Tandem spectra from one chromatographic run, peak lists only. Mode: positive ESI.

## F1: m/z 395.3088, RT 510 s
{"masses": [93.0747, 177.1662, 240.8536, 258.2550, 337.0670, 337.1021, 338.0930, 393.2134, 393.2931, 395.3131],
 "heights": [6, 6, 8, 2, 6, 16, 8, 7, 5, 100]}

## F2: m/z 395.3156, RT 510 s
{"masses": [107.9589, 174.9861, 187.1440, 202.1353, 258.9116, 309.1573, 337.0414, 337.1135, 337.1615, 338.1129, 338.1732, 360.7459, 361.2242, 377.3261, 389.2012, 391.6702, 393.2936, 395.3168],
 "heights": [5, 6, 4, 2, 6, 4, 5, 44, 4, 11, 2, 4, 4, 4, 6, 4, 10, 100]}

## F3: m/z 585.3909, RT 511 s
{"masses": [134.0430, 265.2630, 267.1290, 315.1550, 319.0734, 319.1006, 320.1023, 355.9101, 363.2599, 365.1275, 365.2618, 381.2530, 382.2701, 418.9227, 431.1587, 445.2339, 446.1930, 446.2281, 505.3003, 506.1736, 579.5627, 585.3901],
 "heights": [3, 2, 2, 2, 3, 3, 4, 3, 4, 2, 3, 10, 3, 5, 3, 19, 3, 3, 2, 3, 1, 100]}

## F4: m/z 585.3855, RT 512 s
{"masses": [111.1186, 233.0787, 237.1192, 250.1956, 255.1241, 293.1863, 336.9396, 337.0695, 341.2652, 360.9960, 365.1361, 381.2496, 382.2509, 411.7928, 431.1726, 445.2325, 446.2229, 447.2433, 521.3923, 525.8691, 583.4581, 585.3881],
 "heights": [2, 3, 2, 2, 2, 2, 1, 2, 2, 2, 2, 5, 2, 1, 2, 11, 2, 2, 2, 2, 2, 100]}

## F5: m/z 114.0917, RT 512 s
{"masses": [114.0906],
 "heights": [100]}

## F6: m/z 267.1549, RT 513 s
{"masses": [209.1203, 226.1235, 265.1170, 267.1555],
 "heights": [8, 7, 11, 100]}

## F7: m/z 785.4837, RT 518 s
{"masses": [191.0521, 195.0795, 230.1452, 261.1514, 311.0972, 365.1364, 381.2524, 410.2594, 419.1972, 421.2804, 445.1537, 445.2341, 475.3733, 563.3621, 581.3285, 581.3716, 595.3929, 617.4566, 645.3481, 662.3588, 751.5724, 785.4943],
 "heights": [6, 4, 6, 4, 6, 7, 5, 4, 4, 4, 7, 10, 5, 4, 5, 14, 5, 6, 8, 4, 5, 100]}

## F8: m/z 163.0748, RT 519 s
{"masses": [105.0329, 163.0740],
 "heights": [45, 100]}

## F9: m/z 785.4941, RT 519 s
{"masses": [237.1148, 305.0851, 318.2514, 319.0997, 337.0911, 363.2256, 373.1544, 399.0580, 445.1777, 445.2088, 447.3401, 469.1837, 513.2778, 515.3805, 563.3124, 563.3538, 581.2261, 581.3540, 617.3539, 645.3354, 646.3361, 767.5126],
 "heights": [21, 36, 24, 30, 30, 21, 20, 30, 35, 22, 36, 23, 25, 20, 43, 100, 20, 54, 20, 65, 27, 23]}

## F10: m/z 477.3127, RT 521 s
{"masses": [196.9889, 238.0231, 337.0676, 337.1223, 337.1568, 338.0984, 338.1282, 338.1581, 339.1215, 340.9745, 346.8920, 357.2762, 412.4044, 421.3000, 475.2057, 475.2866, 475.4220],
 "heights": [18, 25, 17, 89, 100, 28, 13, 18, 16, 15, 5, 24, 7, 21, 8, 15, 30]}

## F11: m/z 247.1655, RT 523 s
{"masses": [124.0870, 148.0726, 165.1104],
 "heights": [100, 26, 53]}

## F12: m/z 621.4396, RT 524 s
{"masses": [165.1161, 166.1015, 167.9443, 221.0464, 228.9225, 287.9448, 290.9277, 309.1854, 327.1695, 337.1055, 370.9859, 393.9768, 414.9978, 455.9896, 495.2969, 553.3455, 618.3973, 618.4678, 619.3597, 619.4085, 619.4841, 621.4310],
 "heights": [3, 1, 1, 1, 1, 1, 1, 1, 1, 3, 1, 1, 2, 1, 3, 1, 1, 2, 1, 1, 2, 100]}

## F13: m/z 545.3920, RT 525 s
{"masses": [185.0423, 185.1052, 191.0258, 196.9956, 249.1073, 265.0789, 265.1772, 266.0419, 266.0847, 266.9979, 270.2331, 302.1856, 337.0943, 338.1011, 399.3725, 405.2288, 406.2316, 445.3595, 477.3189, 543.3444, 543.4315, 545.3901],
 "heights": [2, 10, 2, 3, 2, 36, 2, 2, 4, 2, 2, 2, 6, 2, 2, 36, 9, 2, 2, 3, 2, 100]}

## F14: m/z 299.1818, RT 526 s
{"masses": [126.1021, 251.2237, 257.0711, 257.2405, 277.8836, 279.2435, 283.2578, 299.1787],
 "heights": [21, 6, 13, 11, 12, 17, 15, 100]}

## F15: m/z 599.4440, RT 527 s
{"masses": [101.0559, 111.0476, 127.1367, 127.1565, 129.0583, 147.0655, 183.0961, 195.0020, 201.1094, 255.1962, 256.1992, 273.1947, 327.2420, 328.2509, 329.0952, 329.1278, 329.1646, 345.2640, 437.2986, 473.3111, 474.2954, 599.4506],
 "heights": [14, 13, 17, 20, 50, 53, 37, 12, 48, 100, 26, 17, 79, 22, 18, 17, 49, 27, 12, 54, 26, 35]}

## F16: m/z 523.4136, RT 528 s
{"masses": [89.0506, 89.0627, 145.0769, 145.1238, 178.8381, 186.9998, 187.0420, 228.1815, 239.1226, 242.1720, 243.0737, 243.1015, 244.1006, 245.0997, 267.1515, 337.0997, 383.1548, 383.1812, 383.2109, 383.2568, 384.2360, 384.2661],
 "heights": [9, 22, 11, 64, 8, 14, 12, 12, 8, 9, 13, 24, 8, 9, 9, 8, 6, 10, 15, 100, 7, 9]}

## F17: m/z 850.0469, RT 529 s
{"masses": [117.0921, 157.1199, 158.1253, 159.0873, 175.1358, 233.1703, 273.1472, 291.1920, 319.9373, 337.1083, 340.9180, 365.1274, 432.9308, 563.9623, 599.3959, 621.3867, 622.4589, 676.3047, 807.9359, 808.0161, 808.9761, 846.5989],
 "heights": [30, 37, 26, 22, 37, 48, 27, 36, 27, 51, 31, 32, 24, 32, 25, 25, 25, 26, 29, 100, 47, 25]}

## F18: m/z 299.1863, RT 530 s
{"masses": [251.2408, 263.2230, 297.2635],
 "heights": [74, 86, 100]}

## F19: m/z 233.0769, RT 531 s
{"masses": [232.1744, 232.9697, 233.0756, 233.1154, 233.1421, 233.2368],
 "heights": [7, 6, 100, 6, 1, 2]}

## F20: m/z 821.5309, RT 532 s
{"masses": [175.1178, 269.2572, 337.1059, 365.1347, 366.1365, 369.2410, 421.2538, 421.3088, 495.2502, 495.2836, 517.8142, 549.3452, 550.0113, 562.4045, 621.4414, 622.3939, 695.2246, 695.3861, 696.3909, 697.3992, 816.0547, 821.5303],
 "heights": [1, 2, 9, 10, 2, 1, 2, 3, 2, 3, 1, 2, 2, 2, 3, 1, 1, 3, 2, 2, 2, 100]}

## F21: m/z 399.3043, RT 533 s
{"masses": [85.0989, 127.1214, 129.0574, 147.0609, 226.9959, 255.1890, 287.0808, 288.0031, 302.1017, 311.1833, 337.0927, 338.1045, 339.0963, 340.1197, 345.3015, 399.3094],
 "heights": [11, 7, 12, 8, 7, 22, 10, 8, 5, 12, 4, 11, 9, 6, 7, 100]}

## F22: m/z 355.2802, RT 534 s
{"masses": [222.0441, 223.0503, 240.0576, 337.2688, 352.3425, 353.2321],
 "heights": [100, 73, 52, 47, 28, 100]}

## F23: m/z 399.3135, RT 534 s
{"masses": [111.0498, 127.1449, 129.0236, 129.0456, 129.0605, 147.0634, 148.0716, 187.0248, 190.9889, 233.0793, 255.1843, 273.1755, 337.0922, 338.1034, 397.2499],
 "heights": [94, 61, 67, 54, 81, 85, 100, 74, 42, 46, 64, 73, 82, 16, 19]}

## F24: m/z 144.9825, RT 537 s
{"masses": [121.9657, 122.9606, 122.9736, 131.9566, 144.9807],
 "heights": [100, 5, 5, 10, 68]}

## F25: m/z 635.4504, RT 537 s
{"masses": [140.9562, 175.1349, 177.1313, 243.1552, 295.1669, 298.7303, 322.2758, 322.9424, 323.2896, 337.1078, 338.0804, 353.2307, 375.1010, 435.3906, 496.2284, 509.3165, 510.2992, 604.5460, 617.4407, 633.3888, 633.4391, 635.4487],
 "heights": [1, 2, 1, 1, 2, 1, 1, 1, 1, 4, 1, 1, 1, 1, 1, 4, 1, 1, 1, 2, 3, 100]}

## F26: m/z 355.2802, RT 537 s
{"masses": [114.0891, 217.0551, 222.0507, 226.2222, 259.2112, 331.8851, 337.2665, 353.2400, 353.3089],
 "heights": [97, 95, 86, 100, 81, 59, 59, 97, 40]}

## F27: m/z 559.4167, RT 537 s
{"masses": [185.1104, 265.0469, 265.0832, 266.0005, 294.1642, 319.1642, 323.2908, 337.1045, 344.7018, 391.0148, 401.0174, 405.2457, 406.2260, 419.2157, 419.2489, 420.2195, 471.0177, 519.3201, 539.4191, 557.3737, 557.4261],
 "heights": [57, 20, 100, 26, 26, 27, 12, 24, 8, 14, 14, 16, 14, 4, 31, 11, 8, 19, 21, 24, 16]}

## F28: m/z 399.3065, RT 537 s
{"masses": [163.0781, 190.9013, 217.0494, 255.1605, 283.2098, 283.2681, 284.8180, 327.1986, 337.1102, 338.3461, 339.1071, 341.1774, 397.3007],
 "heights": [45, 55, 58, 41, 73, 52, 63, 25, 67, 100, 61, 69, 66]}

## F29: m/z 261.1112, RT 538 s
{"masses": [255.8956, 261.1100],
 "heights": [9, 100]}

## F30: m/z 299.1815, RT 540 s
{"masses": [163.0691, 184.8839, 239.1197, 254.2475, 282.2803, 297.1729, 297.2389, 299.1770],
 "heights": [19, 23, 13, 29, 22, 17, 17, 100]}

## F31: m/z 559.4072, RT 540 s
{"masses": [132.0981, 229.0774, 251.1083, 265.0511, 265.0796, 266.0648, 266.0832, 337.1049, 347.3972, 405.2255, 419.1796, 419.2451, 443.9333, 510.1259, 515.1797, 521.3375, 553.0816, 559.4016],
 "heights": [32, 15, 15, 18, 44, 19, 26, 29, 9, 62, 5, 36, 8, 10, 18, 17, 8, 100]}

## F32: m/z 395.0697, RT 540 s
{"masses": [253.0381, 322.2654, 333.2742, 337.0420, 337.1016, 337.9183, 338.1017, 353.2760, 358.6703, 370.1731, 375.2741, 377.2864, 393.1657, 393.2312],
 "heights": [24, 6, 11, 16, 100, 4, 42, 18, 17, 19, 16, 17, 13, 14]}

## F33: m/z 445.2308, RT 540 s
{"masses": [95.0830, 145.1204, 146.1279, 163.1270, 177.0231, 179.0302, 277.0157, 285.2624, 309.2055, 309.2486, 309.2805, 310.2786, 311.2813, 325.2194, 389.1599, 427.3145, 427.3729, 427.4054, 428.3863, 443.2163, 443.2643, 443.3429],
 "heights": [16, 14, 15, 8, 15, 15, 12, 8, 12, 38, 100, 13, 10, 15, 12, 9, 11, 15, 8, 7, 14, 56]}

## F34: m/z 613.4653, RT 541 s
{"masses": [101.0593, 111.0458, 129.0541, 147.0629, 197.1273, 215.1280, 255.1679, 255.1977, 269.1396, 272.1942, 273.1921, 295.1616, 329.1605, 341.2066, 341.2662, 342.2781, 359.2790, 431.8732, 487.2964, 488.3302, 489.3159, 613.4569],
 "heights": [11, 19, 4, 4, 5, 15, 6, 13, 4, 4, 5, 5, 6, 9, 100, 24, 4, 4, 10, 5, 4, 7]}

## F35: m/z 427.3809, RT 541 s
{"masses": [111.1123, 203.1319, 213.0375, 247.2376, 271.0638, 277.2071, 293.8217, 300.9995, 307.7361, 309.1434, 309.2740, 309.7876, 310.2834, 310.7815, 323.0720, 365.1128, 365.1401, 400.0288, 425.1473],
 "heights": [14, 10, 12, 12, 14, 10, 15, 10, 7, 5, 100, 4, 12, 6, 16, 7, 6, 3, 6]}

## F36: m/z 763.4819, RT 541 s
{"masses": [98.0699, 136.0849, 203.0462, 253.1521, 259.0179, 278.1910, 299.2046, 337.0653, 337.1043, 338.1037, 342.8272, 365.1387, 366.1380, 421.3206, 445.2406, 446.2390, 449.3546, 450.3564, 451.3650, 503.2684, 505.3195, 761.6359],
 "heights": [15, 10, 16, 12, 13, 14, 10, 17, 80, 29, 9, 34, 16, 10, 17, 17, 100, 32, 10, 10, 11, 11]}

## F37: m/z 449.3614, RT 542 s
{"masses": [98.9928, 132.1042, 136.0524, 150.0615, 225.1038, 234.0777, 278.1925, 307.1569, 309.1994, 331.1618, 344.7902, 373.8557, 417.2389, 423.2171, 431.3610, 446.5046, 447.0757, 447.2289, 447.3263, 449.3583],
 "heights": [6, 3, 6, 3, 4, 4, 3, 3, 4, 3, 2, 1, 3, 3, 3, 2, 4, 5, 2, 100]}

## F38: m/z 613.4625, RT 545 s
{"masses": [111.0443, 129.0168, 129.0538, 181.1467, 215.1282, 219.1059, 255.1970, 256.2007, 269.1461, 302.9913, 339.3025, 341.2043, 341.2625, 342.2667, 343.1892, 359.2368, 359.2910, 469.3065, 487.3539, 488.2171, 488.3043, 611.8164],
 "heights": [7, 6, 12, 5, 20, 6, 24, 6, 4, 6, 5, 5, 100, 23, 4, 6, 4, 5, 7, 5, 5, 7]}

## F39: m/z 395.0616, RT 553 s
{"masses": [149.0698, 267.1632, 336.9966, 337.1049, 338.1020, 340.7620, 353.1450],
 "heights": [20, 15, 9, 100, 19, 5, 12]}

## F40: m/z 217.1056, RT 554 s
{"masses": [125.0758, 159.9703, 174.0614, 217.1069],
 "heights": [14, 15, 10, 100]}

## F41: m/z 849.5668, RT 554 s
{"masses": [117.0953, 157.1243, 175.0808, 175.1415, 226.1889, 245.9452, 247.9234, 337.1046, 366.1347, 427.3004, 509.3025, 563.9902, 675.9775, 695.9951, 723.3935, 724.4142, 791.7696, 795.4619, 807.9021, 808.0084, 808.9932, 849.5720],
 "heights": [4, 4, 3, 5, 4, 4, 4, 8, 4, 4, 5, 4, 4, 3, 4, 6, 3, 3, 4, 19, 3, 100]}

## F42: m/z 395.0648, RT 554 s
{"masses": [162.9907, 196.1318, 200.2009, 235.0739, 317.2796, 337.0273, 337.0658, 337.1063, 338.0611, 338.1062, 340.2364, 376.1080, 377.3022, 377.3307, 393.1668],
 "heights": [16, 16, 23, 5, 13, 29, 24, 100, 38, 42, 8, 34, 16, 12, 21]}

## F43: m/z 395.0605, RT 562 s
{"masses": [80.9486, 82.9507, 149.0219, 337.0409, 337.0982, 338.1071, 343.1517, 358.2279, 363.1834, 367.1798, 372.1841, 377.3192, 377.3463, 379.3316, 393.2275, 393.2835],
 "heights": [14, 13, 11, 20, 100, 32, 4, 6, 11, 8, 10, 14, 7, 7, 11, 10]}

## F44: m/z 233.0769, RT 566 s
{"masses": [232.1451, 232.9762, 233.0237, 233.0767],
 "heights": [12, 7, 27, 100]}

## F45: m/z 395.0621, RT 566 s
{"masses": [97.0944, 125.1385, 253.1253, 307.0967, 327.2216, 333.1515, 334.0266, 337.0595, 337.1064, 337.1605, 337.2378, 338.1199, 349.1544, 361.2393, 361.3033, 372.2068, 377.3271, 393.2176],
 "heights": [19, 18, 16, 22, 20, 14, 10, 13, 100, 13, 20, 29, 24, 14, 5, 20, 16, 17]}

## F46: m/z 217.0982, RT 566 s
{"masses": [216.1299, 216.1718, 217.1057],
 "heights": [24, 16, 100]}

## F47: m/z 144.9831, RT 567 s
{"masses": [103.0571, 103.9552, 121.9676, 123.0836, 131.9601, 131.9846, 144.9808],
 "heights": [10, 21, 100, 4, 6, 6, 87]}

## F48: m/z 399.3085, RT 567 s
{"masses": [125.0952, 283.1382, 289.1400, 296.0120, 315.1835, 331.1802, 337.0722, 337.1073, 339.1844, 374.1768, 397.1131, 397.4003, 399.3050],
 "heights": [10, 7, 9, 8, 8, 7, 6, 17, 8, 2, 7, 7, 100]}

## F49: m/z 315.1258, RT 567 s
{"masses": [149.0604, 150.0655, 163.1137, 238.2257],
 "heights": [100, 34, 21, 9]}

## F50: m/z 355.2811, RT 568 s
{"masses": [105.0357, 129.9863, 219.0459, 279.1523, 285.1653, 286.9854, 353.1527, 355.2768],
 "heights": [11, 10, 10, 3, 4, 8, 8, 100]}

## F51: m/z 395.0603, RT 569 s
{"masses": [98.9579, 125.0542, 203.0568, 265.1140, 336.9620, 337.0664, 337.1085, 338.1028, 339.0948, 339.6596, 372.2003, 373.1404, 377.3282, 378.2716, 393.3041],
 "heights": [8, 10, 7, 14, 14, 14, 100, 25, 10, 6, 10, 5, 20, 14, 8]}

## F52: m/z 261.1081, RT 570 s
{"masses": [95.0902, 245.1584, 259.1275],
 "heights": [100, 58, 95]}

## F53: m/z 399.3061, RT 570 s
{"masses": [170.9821, 233.1338, 277.0964, 299.1699, 337.0906, 338.3164, 339.1713, 361.2447, 379.2368, 380.2504, 397.1575, 397.2997, 399.3096],
 "heights": [7, 9, 6, 11, 7, 11, 7, 4, 5, 8, 8, 5, 100]}

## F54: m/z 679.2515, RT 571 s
{"masses": [337.1013, 338.1053, 365.1326, 366.1363, 367.1421],
 "heights": [48, 9, 100, 20, 6]}

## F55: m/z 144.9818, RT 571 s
{"masses": [103.9576, 120.9852, 121.9652, 144.9790],
 "heights": [7, 4, 100, 68]}

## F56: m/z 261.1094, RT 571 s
{"masses": [235.8851, 243.1526, 256.8781],
 "heights": [78, 100, 65]}

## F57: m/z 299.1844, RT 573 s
{"masses": [126.1387, 170.1517, 195.0716, 215.1363, 256.8655, 259.1065, 262.2247, 273.1322, 280.2439, 284.2221, 299.1844],
 "heights": [40, 24, 19, 24, 8, 15, 27, 14, 23, 30, 100]}

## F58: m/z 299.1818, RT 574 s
{"masses": [233.0722, 262.2592, 299.1819],
 "heights": [18, 4, 100]}

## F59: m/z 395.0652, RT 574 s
{"masses": [154.9359, 240.8894, 255.1947, 269.1153, 283.1395, 336.9940, 337.0596, 337.1090, 338.0565, 338.1259, 339.0043, 341.0398, 372.0544],
 "heights": [18, 11, 13, 12, 11, 10, 12, 100, 13, 17, 5, 6, 13]}

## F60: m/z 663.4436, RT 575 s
{"masses": [183.1192, 327.0760, 337.1191, 338.1110, 351.0960, 365.1288, 366.1276, 367.2007, 383.1132, 384.1555, 389.3357, 439.1661, 439.2021, 495.1967, 495.2348, 496.2688, 551.3310, 552.3010, 553.3439, 607.3972, 608.3915, 663.4339],
 "heights": [21, 38, 43, 31, 29, 45, 30, 28, 47, 35, 21, 34, 68, 21, 48, 23, 33, 37, 24, 52, 42, 100]}

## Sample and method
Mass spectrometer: maXis
Run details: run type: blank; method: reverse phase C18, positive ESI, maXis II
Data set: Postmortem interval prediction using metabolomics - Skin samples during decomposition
